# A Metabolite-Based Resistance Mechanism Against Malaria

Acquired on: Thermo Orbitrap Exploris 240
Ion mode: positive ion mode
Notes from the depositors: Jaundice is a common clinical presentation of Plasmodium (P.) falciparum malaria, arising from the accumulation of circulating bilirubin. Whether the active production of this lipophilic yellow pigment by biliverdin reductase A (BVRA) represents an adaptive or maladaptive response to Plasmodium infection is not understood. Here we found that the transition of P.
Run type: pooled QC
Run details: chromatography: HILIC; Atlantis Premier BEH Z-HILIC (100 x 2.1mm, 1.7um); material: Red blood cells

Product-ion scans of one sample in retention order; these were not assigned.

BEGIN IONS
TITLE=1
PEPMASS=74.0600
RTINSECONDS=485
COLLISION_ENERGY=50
74.0603 6
46.0650 100
END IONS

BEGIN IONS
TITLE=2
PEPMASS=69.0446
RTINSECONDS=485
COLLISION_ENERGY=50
69.0446 100
59.1622 11
51.6106 13
50.0022 11
END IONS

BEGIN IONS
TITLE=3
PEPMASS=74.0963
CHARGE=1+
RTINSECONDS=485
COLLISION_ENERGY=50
74.0964 100
46.0651 10
END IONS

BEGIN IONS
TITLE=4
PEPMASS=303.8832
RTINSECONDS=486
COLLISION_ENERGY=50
245.7198 3
212.2377 21
91.0541 100
58.0651 36
END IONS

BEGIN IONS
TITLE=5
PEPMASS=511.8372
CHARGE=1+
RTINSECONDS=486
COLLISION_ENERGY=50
504.3296 100
222.1570 81
130.1386 91
83.0443 83
END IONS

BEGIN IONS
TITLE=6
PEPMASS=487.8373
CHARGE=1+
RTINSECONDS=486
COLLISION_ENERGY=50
417.2350 79
407.6180 95
156.8994 77
80.9384 100
75.3608 74
68.3918 77
63.5807 75
END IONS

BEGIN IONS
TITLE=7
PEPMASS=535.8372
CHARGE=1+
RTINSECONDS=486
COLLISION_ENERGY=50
485.3964 100
290.8485 92
237.8426 93
125.9942 87
89.0007 100
73.0172 82
END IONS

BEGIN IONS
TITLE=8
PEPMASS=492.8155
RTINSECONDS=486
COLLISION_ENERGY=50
467.5978 82
201.4917 75
98.0243 82
65.2328 84
64.9406 100
63.3597 75
60.2867 75
END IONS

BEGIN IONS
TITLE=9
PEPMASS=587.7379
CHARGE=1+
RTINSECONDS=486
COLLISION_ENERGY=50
228.4263 100
216.8918 65
128.8044 75
84.2565 65
81.4650 71
63.3797 74
END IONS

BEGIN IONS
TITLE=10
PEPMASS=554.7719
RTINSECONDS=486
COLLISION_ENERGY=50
417.2627 85
219.5300 64
95.5459 79
93.7367 76
74.2810 79
67.1424 79
66.6748 100
END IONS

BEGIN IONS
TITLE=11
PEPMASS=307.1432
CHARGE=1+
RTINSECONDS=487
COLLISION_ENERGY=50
261.1382 100
259.1225 49
187.0545 93
185.0383 50
106.0888 31
94.1179 29
75.8959 37
END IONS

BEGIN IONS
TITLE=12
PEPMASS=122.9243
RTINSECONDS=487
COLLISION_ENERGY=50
80.0493 35
76.0942 100
76.0647 24
68.9334 25
END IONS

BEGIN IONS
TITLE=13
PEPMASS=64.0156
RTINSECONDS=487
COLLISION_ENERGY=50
58.6177 96
58.1717 89
57.6492 87
42.3116 100
END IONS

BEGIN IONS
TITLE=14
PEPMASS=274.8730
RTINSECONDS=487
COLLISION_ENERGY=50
160.3105 100
104.7479 98
73.0104 91
62.7711 92
END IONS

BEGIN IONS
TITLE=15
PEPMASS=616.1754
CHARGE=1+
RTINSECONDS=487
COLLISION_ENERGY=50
616.1757 100
557.1600 79
498.1475 80
497.1392 50
END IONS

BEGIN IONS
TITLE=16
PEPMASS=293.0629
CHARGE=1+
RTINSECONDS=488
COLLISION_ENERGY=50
177.6090 100
101.3020 86
75.5982 91
68.2583 81
END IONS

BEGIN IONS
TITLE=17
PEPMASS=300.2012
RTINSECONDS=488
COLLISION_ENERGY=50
286.3589 84
121.1371 100
END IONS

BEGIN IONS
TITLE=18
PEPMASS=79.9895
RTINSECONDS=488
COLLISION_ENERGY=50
78.2120 88
58.3080 100
END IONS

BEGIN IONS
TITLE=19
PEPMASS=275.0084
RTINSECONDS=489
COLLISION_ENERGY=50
162.4905 100
135.6415 87
95.8492 87
94.6972 76
91.4138 97
81.2653 88
70.2764 82
50.3817 85
END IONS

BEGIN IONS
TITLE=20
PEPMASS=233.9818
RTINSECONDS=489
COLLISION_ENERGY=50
168.9810 34
131.9505 100
122.4973 28
74.6922 29
73.5639 30
55.9343 32
END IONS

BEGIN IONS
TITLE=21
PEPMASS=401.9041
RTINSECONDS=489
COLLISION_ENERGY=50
393.4108 100
271.4123 81
221.3976 87
77.4407 82
END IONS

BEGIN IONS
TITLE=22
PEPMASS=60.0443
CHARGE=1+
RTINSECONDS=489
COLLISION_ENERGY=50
60.0443 100
53.7125 1
43.0178 38
42.0338 2
41.1863 1
END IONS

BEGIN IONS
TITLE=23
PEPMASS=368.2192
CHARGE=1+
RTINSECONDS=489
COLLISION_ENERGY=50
128.8158 84
110.0712 100
97.9850 83
77.4539 100
67.0653 92
END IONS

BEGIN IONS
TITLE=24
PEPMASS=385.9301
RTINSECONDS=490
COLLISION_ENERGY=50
140.5453 93
82.8369 100
72.7467 78
66.3216 85
59.7537 89
56.9464 75
END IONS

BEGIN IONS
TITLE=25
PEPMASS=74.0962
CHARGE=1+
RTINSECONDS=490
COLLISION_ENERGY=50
74.0964 100
46.0650 11
END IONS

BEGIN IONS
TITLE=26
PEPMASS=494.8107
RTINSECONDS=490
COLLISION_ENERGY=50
432.2482 61
363.7957 66
318.7925 100
209.8196 69
182.9291 57
110.1000 71
54.0558 66
END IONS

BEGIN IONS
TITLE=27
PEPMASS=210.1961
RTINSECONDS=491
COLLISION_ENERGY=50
163.2584 79
126.7429 72
86.3943 87
85.3093 84
76.6516 67
66.6653 100
50.6872 89
50.1324 91
END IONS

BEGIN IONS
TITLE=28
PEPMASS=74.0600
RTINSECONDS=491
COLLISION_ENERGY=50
74.0603 8
46.0650 100
END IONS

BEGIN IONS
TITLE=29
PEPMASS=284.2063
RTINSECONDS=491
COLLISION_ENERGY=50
194.0134 100
191.8423 98
133.8276 95
73.9775 95
END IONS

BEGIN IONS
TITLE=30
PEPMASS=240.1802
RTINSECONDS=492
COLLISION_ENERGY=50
187.0757 99
97.2575 87
95.3365 87
92.0018 84
70.3944 97
57.3076 100
55.1113 86
50.9421 90
END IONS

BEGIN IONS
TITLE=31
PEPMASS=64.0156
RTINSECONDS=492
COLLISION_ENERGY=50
45.4953 100
44.8968 97
END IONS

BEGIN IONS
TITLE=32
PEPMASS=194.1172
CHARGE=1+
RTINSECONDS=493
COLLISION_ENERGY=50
194.1173 62
151.1217 6
135.0440 100
107.0492 20
58.0650 39
END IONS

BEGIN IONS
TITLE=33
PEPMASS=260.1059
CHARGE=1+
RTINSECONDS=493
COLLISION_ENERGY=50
201.0934 100
155.1178 26
105.4374 28
97.4927 27
56.1609 25
END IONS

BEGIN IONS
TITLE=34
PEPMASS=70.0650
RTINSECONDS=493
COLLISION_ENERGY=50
70.0650 100
43.5858 13
END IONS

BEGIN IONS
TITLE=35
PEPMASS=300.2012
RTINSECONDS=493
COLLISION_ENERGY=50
69.0897 99
60.4296 100
END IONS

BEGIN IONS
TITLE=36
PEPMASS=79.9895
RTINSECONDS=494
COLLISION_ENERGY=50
55.7813 100
END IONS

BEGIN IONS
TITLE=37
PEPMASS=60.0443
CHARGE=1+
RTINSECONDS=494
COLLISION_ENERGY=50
60.0443 100
43.0178 33
42.0337 3
END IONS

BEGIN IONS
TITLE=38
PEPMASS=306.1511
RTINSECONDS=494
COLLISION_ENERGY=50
260.1452 88
195.2025 80
113.8449 83
70.3608 99
61.6866 86
60.7325 100
60.1250 95
55.6959 88
55.3099 89
END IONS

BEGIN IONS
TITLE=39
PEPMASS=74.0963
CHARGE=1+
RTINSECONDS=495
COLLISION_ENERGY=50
74.0964 100
46.0650 11
END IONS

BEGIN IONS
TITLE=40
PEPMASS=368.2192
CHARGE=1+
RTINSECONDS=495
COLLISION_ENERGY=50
267.5899 96
65.0554 100
61.8542 99
END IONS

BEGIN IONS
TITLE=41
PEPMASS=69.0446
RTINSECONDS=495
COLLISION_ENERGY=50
69.0447 100
54.5083 11
46.0334 12
END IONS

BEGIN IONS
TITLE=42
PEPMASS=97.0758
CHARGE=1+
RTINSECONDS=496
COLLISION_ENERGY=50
97.0760 100
45.4671 9
END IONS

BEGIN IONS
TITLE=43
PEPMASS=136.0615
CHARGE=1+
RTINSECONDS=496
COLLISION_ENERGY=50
136.0617 100
96.3510 8
END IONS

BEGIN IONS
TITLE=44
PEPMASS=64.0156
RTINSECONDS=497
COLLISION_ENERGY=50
62.2721 100
51.0182 86
42.0118 88
END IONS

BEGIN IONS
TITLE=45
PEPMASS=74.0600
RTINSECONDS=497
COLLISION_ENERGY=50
74.0599 5
46.0650 100
END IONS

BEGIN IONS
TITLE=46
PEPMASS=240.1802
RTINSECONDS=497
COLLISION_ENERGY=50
201.8590 93
80.6488 100
77.0512 92
75.2758 92
END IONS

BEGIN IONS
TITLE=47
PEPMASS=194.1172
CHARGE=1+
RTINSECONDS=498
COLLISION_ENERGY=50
194.1174 54
135.0439 100
107.0489 24
58.0650 27
END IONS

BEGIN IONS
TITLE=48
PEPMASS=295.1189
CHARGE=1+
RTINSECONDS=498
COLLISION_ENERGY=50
203.8789 91
195.9927 100
108.4224 90
102.0230 87
88.6636 89
77.6774 90
76.6344 90
END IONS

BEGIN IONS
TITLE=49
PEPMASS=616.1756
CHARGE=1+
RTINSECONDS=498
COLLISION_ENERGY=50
616.1790 100
557.1639 97
498.1514 64
497.1434 51
483.1247 33
82.9790 20
END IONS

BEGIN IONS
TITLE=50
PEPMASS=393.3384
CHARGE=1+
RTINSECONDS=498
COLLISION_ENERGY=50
322.2533 100
267.2360 14
251.1653 16
249.6122 15
188.5557 11
137.4992 11
114.6380 11
101.7070 12
62.1008 12
56.2671 12
END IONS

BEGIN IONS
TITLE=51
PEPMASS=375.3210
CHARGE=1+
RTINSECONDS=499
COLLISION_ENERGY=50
259.7891 100
104.8972 77
60.9450 87
51.9371 87
END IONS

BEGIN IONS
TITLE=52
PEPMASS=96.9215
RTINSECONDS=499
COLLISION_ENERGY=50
87.2254 91
79.8916 83
63.5024 97
50.3063 100
45.2686 88
END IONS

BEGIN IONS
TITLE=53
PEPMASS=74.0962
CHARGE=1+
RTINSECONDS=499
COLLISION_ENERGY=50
74.0963 100
46.0650 11
END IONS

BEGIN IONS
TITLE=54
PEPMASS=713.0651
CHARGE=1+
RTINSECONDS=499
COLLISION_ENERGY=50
395.7254 100
114.7103 95
112.7624 82
98.1407 82
82.1801 83
END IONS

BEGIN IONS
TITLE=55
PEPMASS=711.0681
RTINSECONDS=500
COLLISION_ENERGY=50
315.9154 90
248.0969 99
161.2243 100
78.1520 87
END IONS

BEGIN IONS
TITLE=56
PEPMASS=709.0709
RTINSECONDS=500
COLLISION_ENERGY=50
243.0605 67
228.4265 100
104.4568 61
85.9899 55
END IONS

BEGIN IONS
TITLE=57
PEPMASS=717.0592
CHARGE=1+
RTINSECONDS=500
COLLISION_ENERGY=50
354.9514 100
189.0156 67
137.1335 69
75.9074 71
END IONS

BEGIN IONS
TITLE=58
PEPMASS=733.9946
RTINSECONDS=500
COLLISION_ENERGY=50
612.1480 100
374.5148 90
317.0424 85
132.0535 85
110.2291 78
END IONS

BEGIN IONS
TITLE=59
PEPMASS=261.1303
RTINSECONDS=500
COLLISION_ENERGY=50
218.9773 38
176.1355 43
135.9122 39
130.0506 62
86.0966 100
84.0445 83
END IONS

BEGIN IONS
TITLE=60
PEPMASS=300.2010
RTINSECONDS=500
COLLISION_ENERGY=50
294.2565 100
185.8569 99
116.3270 95
60.5929 95
54.7691 86
END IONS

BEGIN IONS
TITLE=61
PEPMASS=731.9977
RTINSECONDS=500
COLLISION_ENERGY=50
450.3666 100
300.0292 99
296.9865 95
127.5466 90
END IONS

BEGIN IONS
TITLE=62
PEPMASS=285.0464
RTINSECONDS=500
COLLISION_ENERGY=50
239.4875 100
205.4233 100
187.1124 88
87.7162 88
END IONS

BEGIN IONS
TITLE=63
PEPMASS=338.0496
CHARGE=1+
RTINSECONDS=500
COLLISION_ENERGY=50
275.2525 88
118.0122 100
94.9234 91
59.0224 99
END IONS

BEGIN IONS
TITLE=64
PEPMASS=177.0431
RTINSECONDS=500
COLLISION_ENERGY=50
130.7057 81
75.5570 82
71.6468 67
69.2539 63
61.0141 73
58.7291 72
44.5106 100
END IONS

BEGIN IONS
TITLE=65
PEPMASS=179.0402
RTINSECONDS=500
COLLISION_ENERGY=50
122.8943 100
92.1543 94
69.2254 78
66.2190 90
43.3158 96
END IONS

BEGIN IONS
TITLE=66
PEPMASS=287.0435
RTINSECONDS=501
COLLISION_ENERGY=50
221.2934 88
180.0814 100
75.7702 81
57.4615 71
54.0351 73
END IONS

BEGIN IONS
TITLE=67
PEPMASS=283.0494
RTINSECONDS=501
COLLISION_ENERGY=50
190.3985 100
123.9387 96
102.3623 95
58.8335 100
END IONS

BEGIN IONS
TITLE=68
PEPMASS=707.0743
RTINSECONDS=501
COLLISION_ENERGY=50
318.6910 100
289.1249 82
246.9548 81
174.1173 87
END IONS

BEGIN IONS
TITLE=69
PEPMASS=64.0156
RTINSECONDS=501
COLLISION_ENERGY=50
60.0948 100
54.2443 96
END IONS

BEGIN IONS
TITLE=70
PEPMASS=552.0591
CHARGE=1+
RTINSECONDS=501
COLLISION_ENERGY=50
276.9079 100
204.3022 97
167.4585 88
149.7883 98
128.1869 89
98.2908 91
88.5734 96
58.9598 87
END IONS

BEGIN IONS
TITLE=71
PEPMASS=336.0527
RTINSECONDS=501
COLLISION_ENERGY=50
268.0518 89
237.2616 100
122.1565 94
88.5646 94
80.2909 96
62.5828 91
59.6524 97
END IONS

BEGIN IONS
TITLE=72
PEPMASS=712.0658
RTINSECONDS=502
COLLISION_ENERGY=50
591.7383 93
192.9402 100
142.9924 88
134.5259 98
110.7443 86
END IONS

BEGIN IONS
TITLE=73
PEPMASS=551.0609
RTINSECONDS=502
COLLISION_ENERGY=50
463.9984 100
301.4056 82
246.4705 79
64.6269 95
END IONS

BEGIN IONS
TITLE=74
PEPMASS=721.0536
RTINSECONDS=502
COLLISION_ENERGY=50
558.3077 98
234.6570 86
94.9098 81
75.9689 100
END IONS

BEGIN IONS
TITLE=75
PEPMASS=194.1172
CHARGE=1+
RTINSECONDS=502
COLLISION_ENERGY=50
194.1179 50
166.5312 13
148.5848 15
135.0435 100
107.0492 21
85.7547 13
70.7662 12
67.1451 14
51.5530 15
END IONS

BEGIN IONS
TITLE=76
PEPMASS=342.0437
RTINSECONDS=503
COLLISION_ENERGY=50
226.2220 93
162.8041 100
68.9085 86
END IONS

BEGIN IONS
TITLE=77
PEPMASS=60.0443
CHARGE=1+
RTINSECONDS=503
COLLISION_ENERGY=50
60.0443 100
45.6086 1
43.0177 31
42.0336 2
END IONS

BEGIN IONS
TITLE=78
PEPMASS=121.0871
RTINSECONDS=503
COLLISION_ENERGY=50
121.0877 66
114.0741 24
74.0786 100
44.0062 27
END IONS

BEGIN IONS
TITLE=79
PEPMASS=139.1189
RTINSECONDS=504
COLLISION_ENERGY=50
139.1228 100
111.0917 10
98.0964 7
92.1102 11
70.0651 6
END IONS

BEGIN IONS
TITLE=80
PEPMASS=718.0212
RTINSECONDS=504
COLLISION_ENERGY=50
147.3246 87
126.5016 76
110.4552 100
94.7489 85
END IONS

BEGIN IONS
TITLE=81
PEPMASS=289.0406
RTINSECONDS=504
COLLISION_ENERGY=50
197.2546 85
173.5253 100
162.8851 86
END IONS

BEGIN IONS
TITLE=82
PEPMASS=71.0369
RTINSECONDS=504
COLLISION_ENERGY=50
67.2070 92
65.9103 90
50.9897 100
END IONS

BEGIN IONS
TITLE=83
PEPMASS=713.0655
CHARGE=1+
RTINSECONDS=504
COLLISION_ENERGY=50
320.9893 91
302.8773 99
228.4274 100
150.6439 89
130.6286 97
82.3079 87
END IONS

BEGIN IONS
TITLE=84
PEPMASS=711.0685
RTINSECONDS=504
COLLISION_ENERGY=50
312.0893 100
299.1873 90
242.3384 86
126.2662 81
END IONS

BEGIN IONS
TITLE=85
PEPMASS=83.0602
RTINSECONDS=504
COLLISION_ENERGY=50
83.0606 25
42.0338 100
END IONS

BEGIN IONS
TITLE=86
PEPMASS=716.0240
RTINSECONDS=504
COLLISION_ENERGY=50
476.7839 100
251.5743 84
216.2364 88
115.0148 87
END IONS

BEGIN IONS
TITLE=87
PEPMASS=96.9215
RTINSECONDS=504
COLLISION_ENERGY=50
70.8527 100
60.9986 99
END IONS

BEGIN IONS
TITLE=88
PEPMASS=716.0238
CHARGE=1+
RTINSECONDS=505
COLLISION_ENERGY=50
335.5941 70
228.4271 100
222.9655 74
222.3566 71
180.0245 67
96.2126 60
END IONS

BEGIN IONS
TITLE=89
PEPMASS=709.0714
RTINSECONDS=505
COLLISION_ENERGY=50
698.8014 100
83.8913 89
78.9855 81
END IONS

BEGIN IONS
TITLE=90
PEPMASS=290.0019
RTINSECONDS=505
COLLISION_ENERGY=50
204.8927 98
176.6452 100
END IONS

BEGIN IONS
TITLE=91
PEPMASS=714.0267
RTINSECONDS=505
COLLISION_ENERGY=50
658.1794 100
642.3724 82
237.3908 87
126.1593 80
82.6841 88
END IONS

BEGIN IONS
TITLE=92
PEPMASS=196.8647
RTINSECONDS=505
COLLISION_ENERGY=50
105.7031 7
80.9476 100
66.9378 8
END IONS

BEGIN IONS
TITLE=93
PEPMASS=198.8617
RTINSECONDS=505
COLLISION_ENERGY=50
89.3419 10
82.9445 51
80.9478 100
74.0965 21
64.6291 10
52.6749 10
49.4374 10
END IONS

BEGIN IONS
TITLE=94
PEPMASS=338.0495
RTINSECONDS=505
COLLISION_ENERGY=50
247.8238 59
228.4437 100
228.4167 67
208.5876 61
122.4970 67
94.6540 61
82.8485 70
60.5692 62
57.3816 68
51.4008 67
END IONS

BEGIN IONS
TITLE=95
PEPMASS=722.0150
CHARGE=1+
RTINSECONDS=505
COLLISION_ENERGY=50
589.9801 85
320.4397 88
292.7649 72
281.4832 100
251.3745 80
107.1151 72
104.7917 79
END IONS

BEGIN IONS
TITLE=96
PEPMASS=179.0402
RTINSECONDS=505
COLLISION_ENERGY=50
161.1438 100
158.6942 95
145.4763 84
142.9945 85
124.7541 89
64.2354 99
56.2306 84
END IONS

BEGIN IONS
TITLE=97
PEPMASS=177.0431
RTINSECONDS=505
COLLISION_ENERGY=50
94.7712 79
72.3220 94
68.2737 85
59.5295 100
58.2108 91
45.4104 98
END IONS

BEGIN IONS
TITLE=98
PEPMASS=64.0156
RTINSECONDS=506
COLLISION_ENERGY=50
64.0157 100
56.5729 10
48.2556 10
44.8994 8
42.5453 9
END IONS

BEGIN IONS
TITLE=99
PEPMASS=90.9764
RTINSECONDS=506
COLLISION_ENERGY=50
90.9768 100
61.3765 27
60.9387 33
51.2454 33
END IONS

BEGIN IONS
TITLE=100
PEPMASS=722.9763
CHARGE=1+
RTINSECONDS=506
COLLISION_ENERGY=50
275.1981 38
229.1824 42
180.4579 43
90.7188 41
88.7033 44
80.9478 100
END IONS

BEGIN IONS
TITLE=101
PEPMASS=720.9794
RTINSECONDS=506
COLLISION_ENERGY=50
300.7513 98
152.3604 100
138.3349 91
92.6592 99
END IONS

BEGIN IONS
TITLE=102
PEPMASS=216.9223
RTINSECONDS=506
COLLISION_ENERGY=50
90.9766 18
80.9477 100
END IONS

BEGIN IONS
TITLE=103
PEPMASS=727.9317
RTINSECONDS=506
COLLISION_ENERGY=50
554.2315 83
462.6985 79
328.1435 94
317.9072 100
269.9565 88
268.8537 85
110.0958 80
END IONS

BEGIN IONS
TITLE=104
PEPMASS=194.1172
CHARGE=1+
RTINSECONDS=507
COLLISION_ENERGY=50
194.1182 58
135.0444 100
107.0496 27
58.0651 34
END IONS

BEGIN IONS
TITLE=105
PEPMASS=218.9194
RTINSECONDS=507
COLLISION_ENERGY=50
90.9765 19
82.9448 100
END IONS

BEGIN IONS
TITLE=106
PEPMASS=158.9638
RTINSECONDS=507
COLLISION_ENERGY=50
109.4692 3
90.9765 100
END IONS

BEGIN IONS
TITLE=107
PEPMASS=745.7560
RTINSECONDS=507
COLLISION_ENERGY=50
381.6700 92
270.4428 100
248.6267 87
111.6949 83
82.5945 91
END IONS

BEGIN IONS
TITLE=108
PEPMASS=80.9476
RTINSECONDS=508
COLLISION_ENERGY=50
80.9477 100
END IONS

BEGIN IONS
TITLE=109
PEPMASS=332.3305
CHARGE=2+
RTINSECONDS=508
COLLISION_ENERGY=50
332.3309 80
240.2685 29
91.0541 100
80.9477 9
END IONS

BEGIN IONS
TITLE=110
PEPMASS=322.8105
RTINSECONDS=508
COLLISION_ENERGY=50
231.6570 5
138.9068 8
132.3351 5
128.0038 5
115.2848 6
80.9478 100
52.2417 5
END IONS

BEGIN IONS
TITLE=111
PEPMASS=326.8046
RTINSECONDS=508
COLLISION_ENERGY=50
82.9449 100
80.9476 91
62.5237 18
52.8729 18
END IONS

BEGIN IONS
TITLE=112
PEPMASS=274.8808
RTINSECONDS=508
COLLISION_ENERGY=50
115.3276 3
91.7428 3
90.9767 9
80.9477 100
62.2161 3
58.7692 3
55.7703 3
54.1622 3
51.9556 3
END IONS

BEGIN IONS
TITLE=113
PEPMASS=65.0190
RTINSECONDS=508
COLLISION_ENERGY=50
58.8230 100
45.0408 96
END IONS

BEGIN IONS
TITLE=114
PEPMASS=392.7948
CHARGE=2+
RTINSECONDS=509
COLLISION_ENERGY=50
261.5041 24
206.8934 26
191.4352 21
142.0607 21
136.7570 21
125.6253 22
109.4292 24
89.1691 21
82.9449 100
82.9392 23
END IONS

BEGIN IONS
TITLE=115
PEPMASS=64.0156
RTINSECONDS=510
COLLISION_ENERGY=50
64.0157 100
61.4315 8
61.1537 7
59.6695 8
55.2335 8
53.3824 8
53.1329 7
44.1522 8
43.5177 7
42.3567 8
END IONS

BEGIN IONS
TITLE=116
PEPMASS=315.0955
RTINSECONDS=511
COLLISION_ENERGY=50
221.3821 100
167.1601 76
151.5492 83
116.7182 70
68.4243 81
END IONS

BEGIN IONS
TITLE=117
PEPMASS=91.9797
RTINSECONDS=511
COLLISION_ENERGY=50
81.7646 100
50.9025 84
48.3467 95
43.1178 81
41.1762 80
END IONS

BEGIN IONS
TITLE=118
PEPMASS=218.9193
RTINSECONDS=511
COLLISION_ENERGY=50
90.9765 17
82.9448 100
END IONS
